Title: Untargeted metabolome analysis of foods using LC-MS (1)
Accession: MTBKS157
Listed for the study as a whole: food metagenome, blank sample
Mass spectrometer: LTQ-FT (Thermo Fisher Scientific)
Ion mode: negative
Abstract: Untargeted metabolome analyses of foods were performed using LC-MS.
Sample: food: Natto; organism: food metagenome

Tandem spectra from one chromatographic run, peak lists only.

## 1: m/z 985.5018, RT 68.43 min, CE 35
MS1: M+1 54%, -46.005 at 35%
942.504  100,
880.365  90,
943.570  36,
966.447  29,
881.478  28,
734.476  27,
967.469  17,
616.407  13,
733.617  12,
924.639  12,
615.427  6,
526.463  6,
598.429  5,
735.466  4,
925.641  4,
525.449  4,
458.393  3,
617.585  3

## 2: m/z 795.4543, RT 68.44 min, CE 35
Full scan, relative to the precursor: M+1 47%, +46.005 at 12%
615.440  100,
616.464  38,
437.427  23,
457.461  22,
525.324  17,
526.490  13,
458.362  12,
438.463  10,
751.539  9,
633.460  7,
553.505  6,
425.277  5,
733.430  5,
337.222  4,
571.474  3,
409.388  3,
634.360  3,
734.468  3

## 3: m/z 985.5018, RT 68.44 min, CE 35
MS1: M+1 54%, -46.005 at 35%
944.502  100,
943.534  66,
882.906  61,
968.373  42,
969.414  41,
945.619  27,
736.506  23,
881.481  21,
573.417  16,
887.785  15,
528.076  14,
617.479  13,
925.545  13,
814.412  13,
926.512  10,
797.399  9,
883.724  9,
535.562  8

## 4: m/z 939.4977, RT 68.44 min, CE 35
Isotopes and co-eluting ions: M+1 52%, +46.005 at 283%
921.481  100,
877.523  77,
922.554  73,
613.478  62,
523.458  53,
731.481  52,
878.635  39,
455.438  37,
732.465  33,
793.533  26,
614.530  23,
435.479  20,
595.398  19,
794.550  19,
524.561  19,
749.537  16,
407.437  11,
775.581  8

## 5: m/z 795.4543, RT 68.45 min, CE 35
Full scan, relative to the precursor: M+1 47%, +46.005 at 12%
616.413  100,
526.409  33,
617.500  23,
438.505  20,
458.437  17,
457.386  14,
615.382  13,
525.642  12,
437.388  10,
634.480  8,
554.457  7,
752.568  6,
635.633  5,
527.746  5,
439.483  5,
778.723  4,
528.444  3,
734.562  3

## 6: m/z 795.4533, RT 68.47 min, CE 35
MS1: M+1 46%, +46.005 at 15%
615.464  100,
457.435  38,
616.419  36,
525.527  30,
437.401  21,
633.305  9,
526.584  8,
425.417  7,
634.579  6,
733.550  6,
458.527  5,
554.453  4,
499.611  4,
597.184  4,
553.260  4,
455.479  4,
751.671  4,
467.240  3

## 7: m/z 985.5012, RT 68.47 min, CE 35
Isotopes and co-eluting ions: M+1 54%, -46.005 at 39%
881.597  100,
943.609  82,
944.602  58,
967.546  43,
882.559  41,
968.497  26,
880.601  22,
735.609  18,
734.774  18,
942.748  15,
527.471  14,
733.883  11,
526.336  10,
925.534  9,
459.717  9,
615.370  8,
941.542  8,
617.397  8

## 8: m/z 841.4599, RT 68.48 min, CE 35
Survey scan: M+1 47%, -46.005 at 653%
822.871  100,
780.640  60,
796.860  51,
627.694  25,
779.371  24,
561.209  23,
700.720  23,
691.455  22,
809.317  21,
779.996  18,
823.556  18,
826.663  18,
735.732  18,
679.318  14,
568.070  13,
311.188  12,
414.167  12,
753.471  12

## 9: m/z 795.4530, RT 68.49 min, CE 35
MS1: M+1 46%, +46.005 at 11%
616.463  100,
615.547  35,
438.446  34,
617.561  32,
458.388  29,
526.619  18,
457.508  15,
525.728  14,
437.411  13,
459.489  9,
634.613  8,
633.673  7,
778.571  6,
553.452  5,
456.695  5,
734.692  4,
425.790  4,
426.465  4

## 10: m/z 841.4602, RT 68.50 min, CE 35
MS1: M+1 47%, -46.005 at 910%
780.509  100,
796.464  90,
561.433  49,
761.572  45,
822.572  40,
641.481  37,
797.463  31,
823.373  27,
766.829  25,
704.620  25,
811.550  23,
578.527  22,
568.684  21,
628.999  20,
708.109  20,
627.690  19,
537.547  18,
682.480  18

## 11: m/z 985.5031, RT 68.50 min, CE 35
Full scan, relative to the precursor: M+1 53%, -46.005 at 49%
943.541  100,
881.507  84,
944.708  61,
967.497  42,
882.162  23,
735.547  22,
882.775  22,
968.557  21,
926.413  17,
734.524  17,
880.495  12,
839.410  10,
617.360  7,
956.719  7,
900.695  6,
899.768  6,
437.404  6,
725.532  6

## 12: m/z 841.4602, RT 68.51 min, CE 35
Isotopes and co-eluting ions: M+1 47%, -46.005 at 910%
811.571  100,
637.506  77,
599.459  64,
797.704  44,
754.423  41,
569.562  31,
823.447  26,
753.609  25,
619.451  21,
685.743  20,
595.585  18,
710.514  15,
740.798  15,
713.616  11,
629.275  8,
810.424  7

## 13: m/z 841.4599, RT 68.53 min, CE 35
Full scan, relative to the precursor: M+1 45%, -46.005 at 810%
627.396  100,
434.312  26,
812.639  24,
810.649  21,
330.381  13,
628.324  13

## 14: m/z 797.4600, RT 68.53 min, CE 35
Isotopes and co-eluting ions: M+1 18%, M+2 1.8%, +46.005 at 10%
616.494  100,
458.455  25,
615.639  23,
526.548  21,
617.503  18,
438.382  14,
457.436  11,
634.423  11,
437.416  9,
554.570  8,
525.485  7,
410.326  7,
752.666  6,
635.404  5,
598.665  4,
734.501  4,
459.312  4,
498.411  3

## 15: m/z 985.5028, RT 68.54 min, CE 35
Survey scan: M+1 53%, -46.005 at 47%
943.608  100,
881.525  69,
882.691  44,
944.609  41,
880.763  30,
967.616  29,
616.705  26,
968.741  23,
635.712  13,
618.680  12,
735.527  11,
942.626  11,
941.500  10,
797.811  10,
734.462  9,
926.580  9,
522.396  8,
925.651  8

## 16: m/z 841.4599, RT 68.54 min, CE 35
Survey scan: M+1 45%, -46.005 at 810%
824.690  100,
641.639  76,
797.686  68,
799.657  36

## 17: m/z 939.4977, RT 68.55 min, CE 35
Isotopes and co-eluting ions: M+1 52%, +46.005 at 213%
921.475  100,
731.512  53,
877.492  52,
613.498  48,
523.463  41,
455.471  34,
793.555  23,
595.314  18,
435.491  14,
407.422  10,
749.485  7,
391.477  7,
775.431  4,
631.427  4,
908.499  3,
569.576  3,
465.323  2

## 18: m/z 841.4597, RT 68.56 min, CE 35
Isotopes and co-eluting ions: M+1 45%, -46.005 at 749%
656.513  100,
767.528  78,
810.813  55,
793.756  55,
583.453  39,
591.621  30,
664.292  30,
798.725  28,
531.567  26,
811.827  26,
692.783  24,
803.731  20,
799.597  18,
797.645  16

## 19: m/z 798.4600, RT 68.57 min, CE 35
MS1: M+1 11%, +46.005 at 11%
617.514  100,
616.435  33,
618.486  27,
458.476  18,
439.458  18,
527.537  17,
459.481  17,
615.493  14,
457.513  10,
634.577  8,
438.667  8,
599.496  6,
753.686  5,
635.608  5,
525.414  5,
411.483  5,
460.463  5,
555.583  4

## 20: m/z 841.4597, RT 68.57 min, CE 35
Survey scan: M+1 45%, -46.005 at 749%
798.636  100,
812.624  80,
667.566  76,
780.538  39,
418.317  32,
713.483  32,
470.669  23,
576.526  20,
799.339  19,
451.478  14,
633.729  14,
824.696  13

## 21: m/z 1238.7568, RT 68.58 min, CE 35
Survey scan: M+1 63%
1194.479  100,
937.513  94,
795.529  82,
1178.808  69,
1034.756  40,
973.553  39,
1107.486  35,
1219.306  19,
1220.677  16,
806.977  14,
1177.303  8

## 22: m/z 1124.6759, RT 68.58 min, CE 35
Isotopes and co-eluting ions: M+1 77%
795.735  100,
1106.423  46,
577.425  40,
998.754  39,
729.513  37

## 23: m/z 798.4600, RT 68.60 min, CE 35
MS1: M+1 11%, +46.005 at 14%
617.439  100,
616.439  33,
526.431  15,
458.443  14,
635.735  13,
439.455  12,
618.627  12,
615.520  12,
459.536  12,
527.502  10,
438.473  10,
457.687  9,
437.469  8,
525.560  6,
460.530  5,
555.366  5,
554.354  5,
599.434  4

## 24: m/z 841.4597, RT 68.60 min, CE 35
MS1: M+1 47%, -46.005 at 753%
403.335  100,
704.588  93,
727.081  81,
782.516  79,
798.763  75,
512.450  55,
825.252  37,
824.507  30

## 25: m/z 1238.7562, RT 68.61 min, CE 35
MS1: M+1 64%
795.545  100,
1219.669  10,
442.174  8,
1117.643  7,
1194.928  6,
1176.590  5,
424.361  4,
1007.066  4,
1209.123  4,
1207.739  3

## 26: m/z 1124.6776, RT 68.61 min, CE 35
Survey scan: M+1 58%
1009.623  100,
1080.639  80,
1088.147  51,
1106.148  45,
998.604  35,
325.282  33,
899.451  33,
765.664  26,
632.539  21,
1107.016  16,
717.915  15

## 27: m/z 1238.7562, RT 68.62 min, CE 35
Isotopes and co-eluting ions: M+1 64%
795.500  100,
424.332  15,
442.215  7,
796.403  3

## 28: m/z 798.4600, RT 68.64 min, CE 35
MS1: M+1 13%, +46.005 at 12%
617.488  100,
616.526  27,
618.520  23,
458.509  21,
459.509  20,
527.639  16,
615.443  16,
438.450  16,
457.417  14,
635.540  11,
555.413  9,
753.568  7,
554.531  7,
528.455  6,
634.634  6,
526.345  5,
735.650  5,
599.400  4

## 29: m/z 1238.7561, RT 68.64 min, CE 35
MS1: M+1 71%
795.468  100,
1194.818  13,
838.898  7,
1106.305  3,
1158.104  3,
1208.946  3,
1016.739  2

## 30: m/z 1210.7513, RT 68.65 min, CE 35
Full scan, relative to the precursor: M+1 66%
1175.536  100,
824.449  59
